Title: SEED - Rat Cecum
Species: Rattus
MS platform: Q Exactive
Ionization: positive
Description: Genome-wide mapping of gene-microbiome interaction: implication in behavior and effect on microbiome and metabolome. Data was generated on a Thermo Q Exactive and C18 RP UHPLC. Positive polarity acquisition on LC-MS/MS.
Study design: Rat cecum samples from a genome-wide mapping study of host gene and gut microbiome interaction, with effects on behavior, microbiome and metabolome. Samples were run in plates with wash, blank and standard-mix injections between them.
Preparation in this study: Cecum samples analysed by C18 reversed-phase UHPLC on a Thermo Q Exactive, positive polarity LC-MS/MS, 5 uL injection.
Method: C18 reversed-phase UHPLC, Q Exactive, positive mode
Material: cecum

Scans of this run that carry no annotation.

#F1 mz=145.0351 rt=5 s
[
62.9294; 2.01%,
84.9597; 18.07%,
97.0075; 8.31%,
102.9700; 2.30%,
104.0087; 2.18%,
121.9658; 15.55%,
122.0191; 100.00%
]

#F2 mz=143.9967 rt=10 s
[
84.9597; 100.00%,
97.0075; 7.97%,
102.9482; 3.63%,
102.9701; 13.11%,
120.0234; 34.64%,
120.9807; 4.07%,
121.9656; 6.49%,
122.0191; 36.82%
]

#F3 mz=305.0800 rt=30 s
[
84.0805; 7.98%,
97.9226; 4.72%,
110.0560; 5.41%,
159.0274; 100.00%,
159.9052; 4.79%,
173.0426; 10.02%,
174.0382; 12.08%,
198.1878; 5.38%,
305.0840; 32.23%
]

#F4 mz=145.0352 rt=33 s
[
84.9597; 17.57%,
87.0439; 3.88%,
97.0075; 5.87%,
103.0540; 9.66%,
121.9660; 10.82%,
122.0191; 100.00%
]

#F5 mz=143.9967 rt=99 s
[
78.9970; 3.30%,
84.9597; 100.00%,
97.0075; 13.00%,
102.0128; 3.84%,
102.9702; 16.20%,
120.0234; 39.58%,
120.9805; 2.20%,
121.9660; 6.70%,
122.0190; 45.78%
]

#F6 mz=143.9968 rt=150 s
[
60.9869; 2.55%,
62.9293; 2.28%,
78.9972; 7.37%,
84.9597; 100.00%,
97.0075; 22.60%,
102.0129; 5.82%,
102.9702; 17.46%,
103.9558; 2.25%,
120.0234; 70.21%,
120.9807; 2.79%,
121.9658; 18.36%,
122.0191; 89.31%
]

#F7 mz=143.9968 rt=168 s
[
62.9294; 7.38%,
78.9972; 7.15%,
84.9597; 100.00%,
97.0074; 20.19%,
102.0127; 7.48%,
102.9700; 15.38%,
103.9556; 5.34%,
120.0234; 72.31%,
120.9806; 2.92%,
121.9659; 32.86%,
122.0191; 94.38%
]

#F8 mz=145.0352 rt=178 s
[
62.9294; 5.19%,
84.9597; 8.73%,
97.0075; 6.43%,
103.9554; 2.75%,
104.0085; 2.80%,
105.0698; 2.98%,
121.9660; 25.71%,
122.0191; 100.00%
]

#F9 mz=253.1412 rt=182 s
[
70.0404; 4.33%,
93.1093; 6.00%,
180.0145; 5.67%,
206.1541; 25.56%,
234.1484; 19.29%,
253.1407; 100.00%
]

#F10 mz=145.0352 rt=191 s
[
62.9294; 6.37%,
84.9596; 7.75%,
97.0075; 6.87%,
103.9555; 3.50%,
104.0085; 3.91%,
121.9660; 29.17%,
122.0190; 100.00%
]

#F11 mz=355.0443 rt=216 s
[
344.8353; 2.92%,
355.0440; 100.00%
]

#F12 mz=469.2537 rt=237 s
[
58.9074; 4.99%,
64.9777; 6.36%,
77.9969; 5.08%,
128.0549; 5.31%,
312.3206; 6.32%,
333.0830; 5.99%,
338.7865; 5.43%,
345.1425; 10.82%,
469.2516; 100.00%
]

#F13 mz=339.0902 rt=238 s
[
62.9821; 4.47%,
87.8635; 2.33%,
87.9769; 10.79%,
90.9765; 100.00%,
222.1246; 2.56%,
271.1021; 49.85%,
293.0843; 9.08%,
302.8307; 3.15%,
311.0941; 4.93%,
321.1061; 4.46%
]

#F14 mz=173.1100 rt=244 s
[
82.9609; 1.67%,
90.9031; 2.89%,
103.0198; 1.54%,
122.0189; 7.21%,
125.9609; 2.01%,
130.9659; 2.29%,
131.0849; 2.35%,
131.9295; 4.13%,
148.9766; 7.92%,
149.9402; 13.96%,
149.9799; 2.26%,
150.0133; 3.00%,
158.1089; 2.36%,
173.1070; 100.00%
]

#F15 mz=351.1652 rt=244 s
[
125.0586; 2.84%,
209.1341; 4.35%,
215.9852; 3.15%,
226.0813; 100.00%,
227.0843; 5.32%,
351.1653; 50.29%
]

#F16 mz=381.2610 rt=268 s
[
107.9296; 5.68%,
291.7430; 5.55%,
341.1625; 10.06%,
381.2601; 100.00%
]

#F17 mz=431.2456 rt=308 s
[
64.0175; 4.48%,
322.4010; 5.52%,
413.2320; 37.52%,
431.2407; 100.00%
]

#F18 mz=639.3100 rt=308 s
[
210.0499; 3.31%,
212.0661; 19.63%,
224.0658; 100.00%,
225.0683; 4.61%,
313.1521; 19.47%,
315.1676; 5.69%,
335.1336; 74.41%,
336.1370; 5.01%,
337.1480; 23.49%,
347.1349; 27.71%,
359.8694; 3.27%,
380.7454; 3.30%,
550.9868; 4.14%,
576.7112; 3.68%
]

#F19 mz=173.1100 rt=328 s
[
89.9399; 1.82%,
90.9032; 13.98%,
122.0190; 2.23%,
125.9606; 2.65%,
130.9666; 2.73%,
131.0855; 1.93%,
131.9298; 14.53%,
131.9739; 2.35%,
146.0600; 3.05%,
148.9777; 11.06%,
149.9403; 36.60%,
150.0144; 6.03%,
167.9507; 2.57%,
173.1071; 100.00%
]

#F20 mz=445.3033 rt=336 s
[
119.0858; 15.73%,
212.8747; 2.37%,
342.2010; 2.59%,
445.3029; 100.00%
]

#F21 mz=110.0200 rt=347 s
[
67.0545; 13.79%,
72.9374; 2.77%,
77.9988; 11.22%,
81.0699; 3.51%,
87.0040; 100.00%,
90.9477; 2.74%,
96.0093; 9.19%
]

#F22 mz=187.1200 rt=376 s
[
71.9335; 2.40%,
81.8904; 2.24%,
88.0216; 11.41%,
158.0260; 2.42%,
187.1226; 100.00%
]

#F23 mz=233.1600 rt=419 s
[
148.1116; 52.96%,
162.1272; 29.92%,
174.1273; 100.00%
]

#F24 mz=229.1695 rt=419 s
[
228.2319; 20.64%,
229.1481; 7.86%,
229.1698; 100.00%,
229.1933; 7.37%,
229.2352; 6.48%
]

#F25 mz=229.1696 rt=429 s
[
159.8248; 3.88%,
229.1701; 100.00%
]

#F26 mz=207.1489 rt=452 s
[
80.9482; 5.24%,
84.9596; 41.06%,
102.9699; 4.06%,
115.9639; 100.00%,
125.9864; 8.91%,
133.9743; 21.37%,
143.9971; 13.46%,
148.1116; 15.89%,
149.0595; 2.72%,
156.9902; 3.38%,
162.1287; 3.20%,
165.9914; 3.31%,
184.0018; 5.67%,
207.1494; 51.66%
]

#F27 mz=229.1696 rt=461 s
[
220.2159; 2.62%,
229.1696; 100.00%
]

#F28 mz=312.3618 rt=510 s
[
57.0189; 5.06%,
60.0812; 8.15%,
100.0790; 5.55%,
141.8871; 8.34%,
184.8882; 9.56%,
195.9696; 8.15%,
312.3617; 100.00%
]

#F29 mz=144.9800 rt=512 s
[
62.9294; 19.86%,
103.9554; 13.96%,
121.9659; 100.00%,
144.9819; 4.22%
]

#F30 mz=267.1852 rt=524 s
[
55.3482; 4.67%,
59.2911; 4.14%,
59.6001; 6.56%,
64.2176; 4.65%,
166.2545; 5.25%,
182.0603; 6.17%,
213.4065; 5.03%,
248.4314; 5.96%,
267.1847; 100.00%
]

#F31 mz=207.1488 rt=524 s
[
80.9479; 5.19%,
108.0806; 2.27%,
115.9639; 100.00%,
116.9720; 2.94%,
133.9744; 27.73%,
148.1119; 18.09%,
162.1273; 2.03%,
165.9903; 9.33%,
184.0015; 13.05%,
207.1490; 51.81%
]

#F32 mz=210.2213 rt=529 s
[
75.0734; 3.81%,
117.9595; 8.58%,
119.9575; 13.79%,
128.9504; 40.72%,
146.9613; 28.83%,
151.0471; 5.87%,
152.0067; 8.73%,
210.2214; 100.00%
]

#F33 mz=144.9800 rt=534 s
[
62.9293; 20.79%,
103.9554; 13.75%,
121.9659; 100.00%,
144.9819; 4.43%
]

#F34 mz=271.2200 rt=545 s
[
55.9351; 5.04%,
71.9351; 5.13%,
76.9613; 4.94%,
90.9768; 6.02%,
111.9945; 6.35%,
118.0711; 5.42%,
212.1435; 10.90%,
271.2170; 100.00%
]

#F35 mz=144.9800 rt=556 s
[
62.9293; 19.90%,
103.9554; 12.79%,
121.9659; 100.00%,
144.9818; 5.01%
]

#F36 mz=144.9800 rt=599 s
[
62.9293; 21.14%,
103.9554; 14.34%,
121.9659; 100.00%,
144.9824; 4.14%
]

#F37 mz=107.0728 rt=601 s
[
96.9099; 14.72%,
107.0729; 100.00%
]

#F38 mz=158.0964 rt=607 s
[
60.8988; 3.29%,
74.9928; 3.39%,
102.0912; 15.31%,
115.9640; 4.71%,
117.9592; 9.64%,
151.9321; 3.82%,
158.0964; 100.00%
]

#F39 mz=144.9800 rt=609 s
[
62.9294; 18.29%,
103.9555; 13.95%,
121.9660; 100.00%,
144.9820; 3.55%
]

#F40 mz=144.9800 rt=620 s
[
62.9294; 21.72%,
103.9554; 15.50%,
120.9644; 2.33%,
121.9660; 100.00%,
144.9817; 4.02%
]

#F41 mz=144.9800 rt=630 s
[
62.9294; 19.76%,
103.9554; 15.81%,
121.9660; 100.00%,
144.9818; 4.24%
]

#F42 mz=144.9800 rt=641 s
[
62.9293; 19.96%,
103.9554; 14.25%,
121.9660; 100.00%,
144.9819; 3.69%
]

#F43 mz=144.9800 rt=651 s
[
62.9294; 17.46%,
103.9554; 13.24%,
121.9660; 100.00%,
144.9820; 4.21%
]

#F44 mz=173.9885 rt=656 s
[
84.9296; 49.33%,
129.9236; 50.75%,
132.0804; 100.00%
]

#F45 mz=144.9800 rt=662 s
[
62.9294; 20.18%,
103.9555; 13.13%,
121.9660; 100.00%,
144.9821; 4.08%
]

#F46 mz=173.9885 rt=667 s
[
118.9673; 81.07%,
132.0808; 100.00%,
173.9884; 66.88%
]

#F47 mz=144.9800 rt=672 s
[
62.9294; 19.96%,
103.9555; 11.83%,
121.9660; 100.00%,
144.9819; 4.14%
]

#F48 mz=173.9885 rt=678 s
[
78.0742; 56.13%,
90.9762; 54.58%,
118.9675; 100.00%,
132.0806; 68.66%
]

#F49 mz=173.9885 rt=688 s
[
132.0810; 72.33%,
135.8777; 100.00%,
136.9899; 74.85%
]

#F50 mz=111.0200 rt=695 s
[
70.0656; 100.00%
]

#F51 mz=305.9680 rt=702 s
[
56.9359; 3.40%,
69.0775; 3.24%,
85.8645; 3.94%,
87.9770; 100.00%,
113.0744; 4.90%,
134.1058; 4.17%,
152.9648; 22.72%,
195.9703; 7.14%,
199.1472; 4.10%,
235.2209; 4.14%
]

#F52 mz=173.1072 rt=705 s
[
132.0805; 0.77%,
173.1069; 100.00%
]
